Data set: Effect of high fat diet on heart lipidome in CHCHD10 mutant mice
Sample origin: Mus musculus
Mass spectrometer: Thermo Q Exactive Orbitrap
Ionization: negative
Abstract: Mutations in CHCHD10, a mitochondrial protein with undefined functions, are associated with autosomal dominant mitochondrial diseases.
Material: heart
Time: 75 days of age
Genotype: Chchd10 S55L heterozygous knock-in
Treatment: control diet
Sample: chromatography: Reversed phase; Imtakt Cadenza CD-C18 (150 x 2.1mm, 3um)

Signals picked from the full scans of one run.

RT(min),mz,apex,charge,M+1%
19.27,724.5297,9.0e5,-,-
19.29,840.6132,1.2e6,1,53
19.31,780.5544,2.2e6,1,49
19.33,844.6076,2.1e7,1,50
19.33,882.6232,2.1e7,1,55
19.33,625.5164,2.6e6,1,37
19.35,608.5263,5.8e6,1,41
19.35,818.5695,3.8e6,1,60
19.35,906.6237,2.6e6,1,61
19.35,1159.7198,1.2e6,-,-
19.36,1536.0997,8.2e5,1,100
19.40,792.5553,1.9e8,1,50
19.40,1586.1153,3.7e6,1,96
19.40,804.5804,7.9e5,1,45
19.42,860.5429,3.9e6,1,50
19.42,762.5444,9.6e5,1,45
19.44,752.5573,1.0e7,1,51
19.44,778.5715,3.5e6,1,38
19.44,1562.1152,2.1e6,1,89
19.46,768.5553,5.6e7,1,48
19.46,1249.8154,1.4e6,1,81
19.48,891.5974,1.7e6,1,51
19.48,836.5432,1.6e6,1,46
19.52,730.5400,3.2e6,1,51
19.54,1185.7353,2.7e7,1,74
19.54,780.5550,1.0e7,1,50
19.54,674.5132,2.7e6,1,41
19.54,756.5552,2.0e6,1,48
19.54,1207.7172,7.1e5,1,66
19.56,818.5323,1.4e6,1,44
19.56,894.6239,8.7e5,1,63
19.58,750.5448,5.7e7,1,49
19.58,700.5290,2.0e7,1,46
19.58,962.6789,1.2e6,1,58
19.59,806.5927,2.1e7,1,48
19.59,777.5638,7.0e6,-,-
19.59,1211.7506,3.3e6,1,68
19.59,870.6227,1.5e6,1,58
19.63,1538.1524,2.1e6,1,85
19.63,1594.1974,8.2e5,1,80
19.63,1564.1664,8.1e5,1,94
19.65,772.5849,2.7e6,1,49
19.65,850.5997,1.3e6,1,35
19.65,208.1545,8.2e5,-,-
19.67,832.6081,3.3e8,1,50
19.67,900.5954,4.6e6,1,52
19.67,822.5801,3.3e6,1,47
19.69,908.6374,7.5e5,1,87
19.71,882.6233,3.9e6,1,57
19.71,849.5969,2.7e6,-,-
19.71,1591.2376,1.6e6,1,113
19.71,743.6040,8.5e5,1,40
19.73,803.6292,3.7e7,1,49
19.75,584.5266,8.2e5,1,41
19.77,855.6596,1.1e7,1,57
19.77,702.5445,3.6e6,1,41
19.77,1582.1783,1.3e6,1,104
19.77,842.5903,9.6e5,1,52
19.79,756.5554,9.5e6,1,48
19.81,794.5711,4.4e7,1,49
19.81,818.5713,1.1e7,1,53
19.81,753.5639,1.8e6,-,-
19.81,788.5618,1.2e6,1,43
19.81,1213.7574,9.5e5,1,30
19.81,862.5581,9.3e5,1,52
19.81,816.5773,9.2e5,1,43
19.82,778.5760,5.3e6,1,50
19.82,764.5595,7.4e5,1,57
19.84,726.5450,1.7e7,1,46
19.84,829.6451,1.4e7,1,49
19.84,768.5553,1.2e7,1,46
19.88,581.5266,4.8e7,1,40
19.88,649.5142,2.5e6,1,40
19.88,596.5263,9.4e5,1,41
19.90,598.5167,1.4e7,1,39
19.90,571.4979,3.8e6,1,38
19.90,1279.8262,8.1e5,1,70
19.92,858.6233,3.4e7,1,52
19.94,926.6112,1.7e6,1,55
19.94,1263.8315,1.3e6,1,78
19.94,875.6137,1.1e6,1,53
19.96,802.5767,1.6e6,1,55
20.00,806.5692,3.6e6,1,50
20.02,776.5604,2.1e7,1,51
20.02,844.5480,1.1e6,1,55
20.02,729.5645,8.9e5,1,21
20.02,622.5422,8.8e5,1,49
20.04,718.5400,5.2e6,1,44
20.06,782.5710,1.0e6,1,54
20.09,1161.7363,1.5e6,1,65
20.11,744.5558,1.2e8,1,46
20.11,1187.7514,1.6e7,1,71
20.11,812.5431,4.5e6,1,49
20.11,1490.1172,2.9e6,1,95
20.13,794.5709,9.5e6,1,52
20.13,752.5598,5.3e6,1,51
20.13,908.6391,9.1e5,1,60
20.13,807.5483,8.1e5,1,53
20.15,764.5603,7.7e5,1,53
20.17,875.6859,8.4e5,1,53
20.19,884.6395,3.3e6,1,54
20.19,805.6445,1.1e6,1,51
20.25,846.6236,9.7e6,1,52
20.27,800.6268,2.0e6,1,54
20.27,790.5994,7.7e5,1,50
20.29,817.6461,9.3e6,1,52
20.29,1209.7337,8.7e5,1,83
20.29,828.5929,7.9e5,1,47
20.33,770.5716,1.6e7,1,48
20.33,754.5766,1.6e6,1,54
20.33,838.5596,1.0e6,1,51
20.35,1213.7675,2.4e6,1,76
20.35,808.5871,7.1e5,1,54
20.39,778.5765,1.8e7,1,51
20.39,802.5767,7.8e6,1,54
20.39,843.6609,6.7e6,1,51
20.40,792.6136,1.8e6,1,47
20.40,846.5642,1.2e6,1,56
20.44,872.6402,6.9e5,1,50
20.48,610.5423,2.0e7,1,40
20.48,627.5325,1.4e7,1,40
20.48,600.5138,5.4e6,1,40
20.52,820.5875,3.3e6,1,55
20.54,679.5639,7.2e5,1,40
20.56,662.5737,8.8e5,1,44
20.56,1016.7271,8.3e5,1,56
20.58,780.5915,4.6e6,1,51
20.60,653.5480,1.4e7,1,44
20.60,626.5292,5.3e6,-,-
20.60,796.5868,2.6e6,1,51
20.62,636.5578,2.4e7,1,45
20.64,758.5713,2.8e6,1,46
20.64,804.5924,1.7e6,1,52
20.64,990.7109,1.3e6,1,55
20.68,702.5450,2.8e6,1,43
20.68,688.5891,9.1e5,1,47
20.70,728.5606,9.2e6,1,46
20.70,778.5763,6.8e6,1,48
20.70,925.6638,3.0e6,1,57
20.70,874.6656,2.5e6,1,49
20.70,847.6474,1.2e6,-,-
20.70,797.6490,9.7e5,1,49
20.72,857.6761,5.1e7,1,54
20.72,834.6240,5.1e6,1,51
20.74,860.6394,1.3e7,1,54
20.75,1189.7674,5.1e6,1,66
20.77,1163.7518,1.0e6,1,70
20.81,831.6611,5.7e7,1,51
20.83,899.6480,3.7e6,1,51
20.83,848.6505,2.9e6,1,55
20.83,821.6324,1.5e6,1,48
20.83,771.6335,9.7e5,1,57
20.83,844.6083,8.9e5,1,56
20.85,730.5735,1.9e6,1,43
20.89,1215.7833,9.3e5,1,69
20.91,754.5766,2.2e6,1,47
20.91,886.6553,1.1e6,1,58
21.03,641.5481,2.8e6,1,39
21.05,624.5579,3.6e6,1,44
21.05,804.5931,9.3e5,1,47
21.05,614.5291,9.2e5,1,42
21.09,746.5716,3.3e6,1,47
21.09,840.5750,7.1e5,1,56
21.11,772.5870,6.6e6,1,47
21.13,609.5582,4.1e7,1,41
21.13,626.5481,2.4e7,1,41
21.13,599.5298,6.1e6,1,41
21.13,677.5457,2.1e6,1,43
21.13,860.6942,1.1e6,1,32
21.13,723.5361,7.0e5,1,55
21.13,822.6033,6.9e5,1,56
21.15,650.5735,3.4e6,1,45
21.15,780.5922,1.4e6,1,47
21.15,640.5447,7.3e5,-,-
21.16,854.6738,2.1e6,1,53
21.16,667.5639,2.0e6,1,43
21.16,871.6628,7.0e5,1,54
21.20,833.6763,1.5e6,1,50
21.26,828.6589,3.8e6,1,54
21.28,845.6778,1.6e7,1,54
21.28,913.6648,1.9e6,1,54
21.30,862.6667,1.8e6,1,51
21.30,818.6300,8.4e5,1,53
21.32,1165.7683,9.5e5,1,66
21.32,835.6492,9.5e5,1,50
21.34,806.6091,9.0e5,1,58
21.50,1191.7834,1.4e6,1,76
21.52,655.5637,2.0e7,1,43
21.52,707.5946,9.1e6,1,45
21.52,628.5450,7.9e6,1,43
21.52,592.5662,1.1e6,1,36
21.52,1018.7423,7.6e5,1,57
21.54,638.5736,4.4e7,1,44
21.54,690.6046,1.9e7,1,49
21.54,680.5760,3.6e6,-,-
21.54,706.5608,8.4e5,1,43
21.58,756.5918,1.6e6,1,49
21.58,1033.7486,6.9e5,1,63
21.60,730.5765,9.8e5,1,44
21.60,888.6709,8.8e5,1,54
21.62,664.5892,2.7e7,1,45
21.62,681.5792,1.3e7,1,43
21.62,654.5606,4.8e6,-,-
21.65,842.6739,1.7e6,1,52
21.65,732.5769,9.1e5,1,47
21.67,859.6921,3.2e7,1,54
21.67,876.6817,3.3e6,1,50
21.67,927.6798,3.0e6,1,58
21.67,849.6636,1.4e6,1,53
21.67,944.6691,7.1e5,1,58
21.85,640.5900,8.1e5,1,51
21.91,642.5610,1.6e6,1,44
21.93,652.5898,6.8e6,1,44
21.93,669.5799,4.7e6,1,42
21.97,695.5951,6.6e6,1,46
21.97,668.5766,2.5e6,-,-
21.99,678.6051,1.2e7,1,47
21.99,856.6897,2.8e6,1,57
21.99,873.6795,9.0e5,1,57
22.01,637.5899,9.1e6,1,40
22.01,654.5798,5.6e6,1,40
22.01,627.5612,1.5e6,1,40
22.01,873.7096,7.1e5,1,49
22.01,1035.7651,7.1e5,1,73
22.09,1009.7495,1.1e6,1,65
22.17,709.6103,2.7e7,1,48
22.17,682.5920,1.1e7,-,-
22.17,646.6119,7.2e5,1,46
22.19,692.6204,4.2e7,1,48
22.24,666.6051,4.5e7,1,48
22.24,683.5950,2.0e7,1,44
22.24,656.5765,7.5e6,1,45
22.24,620.5970,9.7e5,1,42
22.26,734.5925,7.7e5,1,49
22.40,1467.9305,7.2e5,1,97
22.42,1445.9503,6.6e6,1,86
22.44,1495.9648,1.1e7,1,95
22.44,1517.9465,1.0e6,1,96
22.44,706.6358,7.7e5,1,46
22.44,1037.7802,7.7e5,1,74
22.48,1151.8114,8.6e5,1,67
22.50,680.6201,2.0e7,1,47
22.50,697.6101,6.3e6,1,46
22.50,670.5920,1.9e6,1,45
22.50,1521.9781,1.4e6,1,100
22.54,1471.9623,6.9e6,1,89
22.54,1395.9331,1.8e6,1,85
22.56,1421.9498,1.3e7,1,84
22.58,1469.9452,2.1e6,1,90
22.60,1447.9642,1.5e8,1,89
22.60,723.4788,1.5e6,2,91
22.67,1498.9808,3.8e6,-,-
22.69,1473.9780,2.7e7,1,91
22.73,694.6354,2.1e7,1,46
22.73,1499.9909,4.8e6,1,78
22.73,711.6257,2.6e6,1,46
22.73,684.6070,7.2e5,1,51
22.73,1523.9928,7.0e5,1,101
22.77,1397.9491,1.7e6,1,86
22.83,1449.9796,9.7e7,1,86
22.83,1423.9656,8.0e6,1,86
22.83,724.4865,8.3e5,2,89
22.85,692.9974,1.6e6,-,-
22.87,1475.9926,1.8e7,1,88
22.87,692.0013,7.9e5,-,-
22.93,1502.0038,2.3e6,1,74
22.93,708.6513,7.2e5,1,40
22.94,693.9981,7.9e5,-,-
23.00,691.0020,6.9e5,-,-
23.02,1451.9941,4.9e7,1,84
23.02,1425.9813,8.6e6,1,85
23.02,1399.9646,1.7e6,1,81
23.06,1478.0047,9.5e6,1,83
23.10,1504.0199,9.2e5,1,79
23.20,1455.0129,9.5e6,1,45
23.20,1427.9966,8.4e6,1,81
23.22,1401.9810,3.0e6,1,81
23.24,1481.0280,2.2e6,1,51
23.40,1403.9964,5.3e6,1,81
23.40,1430.0076,4.1e6,1,73
23.40,1457.0297,2.6e6,1,41
23.40,1483.0431,7.1e5,1,43
23.62,325.1845,9.1e5,1,20
23.64,311.1690,9.0e5,-,-
27.42,588.8992,1.3e6,1,11
27.42,520.9113,1.3e6,1,9
27.42,452.9240,9.6e5,1,8
27.42,316.9485,9.0e5,1,6
27.42,656.8871,8.4e5,1,10
27.42,384.9363,7.5e5,1,7
